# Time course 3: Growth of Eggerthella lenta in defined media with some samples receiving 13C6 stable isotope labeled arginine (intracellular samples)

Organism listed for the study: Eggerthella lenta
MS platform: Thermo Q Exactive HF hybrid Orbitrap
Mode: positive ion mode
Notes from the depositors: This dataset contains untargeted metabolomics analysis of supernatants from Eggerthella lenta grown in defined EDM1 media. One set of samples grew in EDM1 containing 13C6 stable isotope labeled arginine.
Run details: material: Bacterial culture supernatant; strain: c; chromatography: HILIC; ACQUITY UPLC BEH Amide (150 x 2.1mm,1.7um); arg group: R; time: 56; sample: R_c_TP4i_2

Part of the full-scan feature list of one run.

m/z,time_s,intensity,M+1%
214.054,231,6.0e4,-
214.045,231,5.5e4,-
141.102,231,4.4e4,-
182.976,232,1.6e5,-
196.120,232,7.1e4,-
182.939,232,4.7e4,-
99.969,232,4.3e4,-
60.045,232,4.8e5,-
124.040,232,2.1e5,-
141.952,232,1.8e5,-
243.207,232,1.7e5,-
338.342,232,7.2e4,-
141.991,232,4.9e4,-
170.129,232,4.4e4,-
181.170,232,4.0e4,-
214.064,233,1.1e5,-
183.985,233,1.0e5,-
198.177,233,2.8e5,-
96.961,233,1.2e5,-
214.977,233,9.4e4,-
214.152,233,7.8e4,-
214.047,233,7.7e4,-
182.998,233,7.0e4,-
213.968,233,4.3e4,-
61.040,234,4.5e5,-
70.065,234,3.0e5,-
214.109,234,2.9e5,-
192.102,234,2.5e5,16
196.180,234,2.4e5,-
215.105,234,1.2e5,-
198.196,234,1.0e5,-
144.989,234,7.0e4,-
196.188,234,6.6e4,-
99.014,234,5.4e4,-
218.154,234,5.1e4,-
210.185,234,4.3e4,-
140.967,234,3.9e4,-
213.208,234,9.3e4,-
177.980,234,3.9e4,-
118.068,235,6.1e4,-
215.109,235,5.2e4,-
215.036,235,4.0e4,-
121.065,235,3.9e4,-
226.217,236,2.2e5,-
260.151,236,4.8e4,-
141.953,237,1.7e5,-
214.148,238,2.8e5,-
441.789,238,8.3e4,45
141.969,238,7.1e4,-
436.819,238,4.4e4,-
343.212,238,4.2e4,-
258.886,238,4.1e4,-
214.030,238,2.4e5,-
187.127,238,2.0e5,-
162.059,238,1.6e5,-
103.087,238,1.1e5,-
331.916,238,9.0e4,-
96.961,238,8.3e4,-
320.280,238,5.9e4,-
60.045,239,4.2e5,-
140.107,239,8.1e4,-
196.117,239,6.4e4,-
197.002,239,4.9e4,-
176.144,239,4.1e4,-
214.057,240,7.3e4,-
213.975,240,4.4e4,-
99.969,240,4.1e4,-
141.953,241,1.6e5,-
227.220,241,4.4e4,-
99.014,241,4.4e4,-
96.961,242,9.0e4,-
214.137,242,7.2e4,-
144.988,242,5.4e4,-
218.154,242,4.7e4,-
190.144,243,1.2e5,-
196.180,244,2.3e5,-
214.128,244,5.6e4,-
196.120,244,6.5e4,-
198.196,246,8.7e4,-
61.040,247,4.8e5,-
60.045,247,4.7e5,-
214.060,247,5.3e4,-
183.032,247,4.0e4,-
288.196,247,3.8e4,-
214.032,247,2.9e5,-
196.152,247,6.5e4,-
336.311,247,4.1e4,-
182.977,248,1.7e5,-
193.142,248,4.0e4,-
198.177,248,2.9e5,-
196.222,248,7.2e4,-
260.259,248,6.4e4,-
152.047,248,4.7e4,-
96.961,249,1.3e5,-
197.168,249,1.0e5,-
144.989,249,5.8e4,-
99.014,249,5.6e4,-
184.540,249,4.8e4,-
371.316,249,4.6e4,-
183.985,250,9.3e4,-
214.977,250,7.9e4,-
196.119,250,7.8e4,-
196.188,250,6.8e4,-
218.154,250,5.2e4,-
145.097,250,5.1e4,-
75.094,250,4.9e4,-
449.815,250,4.8e4,-
74.085,250,4.6e4,-
193.106,250,4.1e4,-
158.024,251,1.2e5,-
215.105,251,9.5e4,-
214.064,251,9.0e4,-
200.075,251,3.9e4,-
218.091,252,3.9e4,-
184.989,252,8.5e4,-
182.998,252,7.6e4,-
363.790,252,4.0e4,-
60.045,253,4.8e5,-
141.952,253,1.9e5,-
142.004,253,1.7e5,-
214.060,253,1.2e5,-
214.123,253,7.9e4,-
133.927,253,6.1e4,-
216.906,253,5.2e4,-
182.969,253,4.1e4,-
218.903,253,3.9e4,-
214.130,253,8.0e4,-
214.046,253,5.0e4,-
194.118,253,4.8e4,-
337.121,253,4.3e4,-
462.147,253,4.0e4,-
214.067,254,1.9e5,-
197.168,254,9.1e4,-
268.140,254,4.3e4,-
99.014,255,5.9e4,-
214.064,256,1.2e5,-
214.053,256,1.0e5,-
234.115,256,5.5e4,-
100.077,256,5.4e4,-
214.149,256,2.5e5,-
140.967,256,5.5e4,-
214.126,256,5.2e4,-
223.054,256,4.2e4,-
186.957,256,4.1e4,-
183.985,257,1.3e5,-
198.196,257,1.0e5,-
69.045,257,6.0e4,-
182.154,257,4.7e4,-
110.522,257,4.6e4,-
130.086,258,3.7e5,-
331.205,258,8.3e4,-
144.989,258,6.7e4,-
449.814,258,5.5e4,-
256.176,258,5.2e4,-
182.970,258,5.0e4,-
536.727,258,4.3e4,-
99.512,258,1.3e5,-
183.031,258,8.4e4,-
239.149,258,7.9e4,-
196.220,258,7.8e4,-
99.969,258,5.3e4,-
143.118,258,5.0e4,-
394.353,258,4.1e4,-
159.121,259,2.0e5,-
182.976,259,1.8e5,-
182.942,259,6.5e4,-
258.886,259,6.4e4,-
300.202,259,5.8e4,-
60.057,260,4.8e4,-
245.114,260,5.5e4,-
141.964,261,2.4e5,-
237.233,261,1.0e5,-
146.097,261,6.9e4,-
114.935,261,5.4e4,-
159.027,261,4.7e4,-
139.999,262,1.3e5,-
466.177,262,4.7e4,-
108.518,262,4.5e4,-
437.797,262,4.2e4,-
139.075,262,1.4e5,-
214.119,262,1.0e5,-
230.248,262,9.3e4,-
97.965,262,6.8e4,-
196.152,262,5.5e4,-
357.824,262,4.8e4,-
141.972,262,4.6e4,-
104.107,264,1.0e5,-
140.967,264,6.7e4,-
182.968,264,4.9e4,-
214.029,265,1.9e5,-
313.929,265,5.0e4,-
141.953,265,2.5e5,-
142.004,265,1.5e5,-
213.213,265,1.3e5,-
196.184,265,9.0e4,-
227.175,266,6.3e4,-
371.316,266,4.0e4,-
129.959,267,1.8e5,-
219.048,267,5.7e4,-
213.968,267,4.3e4,-
101.107,268,2.1e5,-
441.788,268,1.8e5,40
89.507,268,1.4e5,-
197.168,268,1.1e5,-
99.014,268,6.6e4,-
183.001,268,6.4e4,-
194.118,268,5.0e4,-
302.916,268,4.7e4,-
168.158,268,4.2e4,-
196.180,268,2.1e5,-
198.196,268,9.1e4,-
182.939,268,7.7e4,-
363.790,268,5.0e4,-
214.032,269,2.8e5,13
215.105,269,1.0e5,-
99.014,269,7.0e4,-
200.074,269,4.9e4,-
184.134,269,4.4e4,-
196.153,270,6.5e4,-
276.897,270,6.3e4,-
103.131,270,4.1e4,-
111.055,270,2.1e5,-
183.985,270,1.4e5,-
213.208,270,1.2e5,-
405.824,270,9.0e4,-
228.232,270,5.9e4,-
88.022,270,4.2e4,-
198.134,270,3.9e4,-
226.090,271,3.7e5,17
100.932,271,3.2e5,-
264.873,271,2.4e5,-
143.963,271,1.7e5,-
392.793,271,1.7e5,-
114.956,271,1.6e5,-
214.057,271,1.0e5,-
141.991,271,7.7e4,-
196.222,271,6.0e4,-
176.960,271,5.2e4,-
177.980,271,4.7e4,-
195.123,271,9.8e4,-
156.138,271,8.3e4,-
60.058,271,8.0e4,-
183.031,271,7.7e4,-
196.118,271,6.4e4,-
170.129,271,3.9e4,-
71.972,271,3.9e4,-
303.904,272,1.2e5,-
404.816,272,5.9e4,-
74.094,272,6.1e4,-
297.917,272,4.7e4,-
184.540,273,4.4e4,-
198.160,273,4.3e4,-
432.823,273,5.5e4,-
214.205,273,5.2e4,-
232.113,273,5.0e4,-
99.969,273,4.8e4,-
196.162,274,3.0e5,-
182.978,274,2.7e5,-
96.961,274,1.4e5,-
196.156,274,1.1e5,-
182.973,274,1.0e5,-
198.195,274,8.5e4,-
100.510,274,4.4e4,-
285.894,275,5.9e5,-
289.889,275,4.2e5,-
112.956,275,2.5e5,-
105.070,275,2.0e5,-
88.932,275,1.7e5,-
115.964,275,1.1e5,-
114.967,275,8.4e4,-
407.824,275,7.5e4,-
306.902,275,7.2e4,-
70.942,275,6.7e4,-
181.170,275,6.3e4,-
258.886,275,6.0e4,-
309.895,275,5.7e4,-
99.948,275,5.6e4,-
193.163,275,4.2e4,-
64.016,275,3.8e4,-
433.820,275,3.0e5,-
326.920,275,2.6e5,-
196.159,275,2.6e5,-
182.976,275,2.4e5,-
96.972,275,2.0e5,-
318.793,275,1.8e5,-
160.970,275,1.1e5,-
184.990,275,1.0e5,-
214.064,275,9.8e4,-
196.220,275,7.3e4,-
140.967,275,7.0e4,-
431.824,275,6.8e4,-
213.974,275,6.1e4,-
198.174,275,5.9e4,-
200.075,275,5.2e4,-
214.109,276,2.7e5,-
214.116,276,1.3e5,-
161.104,276,8.8e4,-
196.188,276,5.9e4,-
192.160,276,3.1e5,-
141.967,276,1.9e5,-
98.969,276,1.7e5,-
141.969,276,8.3e4,-
154.086,276,6.2e4,-
141.929,276,6.1e4,-
244.867,277,8.3e4,-
197.169,277,7.4e4,-
277.860,277,4.9e4,-
130.159,277,4.4e5,7
125.071,277,3.2e5,-
182.995,277,2.3e5,-
113.071,277,6.5e4,-
201.976,277,5.7e4,-
218.154,277,4.5e4,-
288.892,278,3.3e5,-
122.097,278,3.0e5,10
274.274,278,2.0e5,24
182.998,278,1.0e5,-
248.863,278,5.2e4,-
183.029,278,5.0e4,-
542.700,278,4.6e4,-
260.151,278,4.4e4,-
343.212,278,4.0e4,-
210.185,278,3.9e4,-
105.070,279,3.3e5,-
100.932,279,3.2e5,-
214.146,279,3.1e5,-
182.191,279,1.9e5,-
215.105,279,1.1e5,-
141.989,279,9.0e4,-
198.196,279,8.5e4,-
197.001,279,7.9e4,-
196.219,279,6.7e4,-
99.014,279,6.4e4,-
290.269,279,5.1e4,-
322.286,279,3.8e4,-
97.972,279,9.5e4,-
99.969,279,3.9e4,-
214.071,280,3.4e5,-
214.112,280,2.0e5,-
214.127,280,1.0e5,-
60.058,280,6.5e4,-
196.184,281,9.4e4,-
100.510,281,4.2e4,-
214.064,281,1.6e5,-
214.119,281,9.9e4,-
135.102,281,4.9e4,-
214.033,282,3.1e5,12
198.174,282,6.9e4,-
200.074,282,5.9e4,-
214.211,282,3.9e4,-
99.014,283,8.5e4,-
313.144,283,5.1e4,-
214.150,283,2.3e5,-
170.096,283,1.2e5,-
141.970,283,5.7e4,-
313.929,283,4.6e4,-
141.965,284,2.7e5,-
215.105,284,1.0e5,-
198.196,284,9.1e4,-
140.967,284,7.0e4,-
117.139,284,7.0e4,-
187.985,284,5.2e4,-
329.919,284,2.0e5,-
182.940,284,7.1e4,-
206.067,284,5.0e4,-
300.202,284,5.0e4,-
100.078,284,4.2e4,-
286.892,285,2.9e5,-
434.822,285,6.0e4,-
304.902,285,5.7e4,-
60.057,285,5.6e4,-
182.993,285,2.4e5,-
183.985,285,1.4e5,-
214.972,285,1.4e5,-
157.170,285,1.1e5,-
357.824,285,5.7e4,-
168.920,285,4.9e4,-
179.064,285,4.5e4,-
164.107,285,3.9e4,-
246.862,286,5.7e5,-
141.954,286,2.9e5,-
182.978,286,2.6e5,-
359.819,286,2.5e5,-
218.212,286,1.9e5,-
111.055,286,1.7e5,-
139.999,286,1.4e5,-
538.723,286,1.3e5,-
181.993,286,1.2e5,-
246.243,286,1.0e5,-
141.990,286,9.1e4,-
419.775,286,8.6e4,-
213.207,286,8.2e4,-
196.220,286,8.2e4,-
183.031,286,7.7e4,-
182.970,286,6.9e4,-
196.152,286,6.3e4,-
322.286,286,6.2e4,-
176.144,286,4.1e4,-
337.121,286,4.0e4,-
214.147,287,3.4e5,-
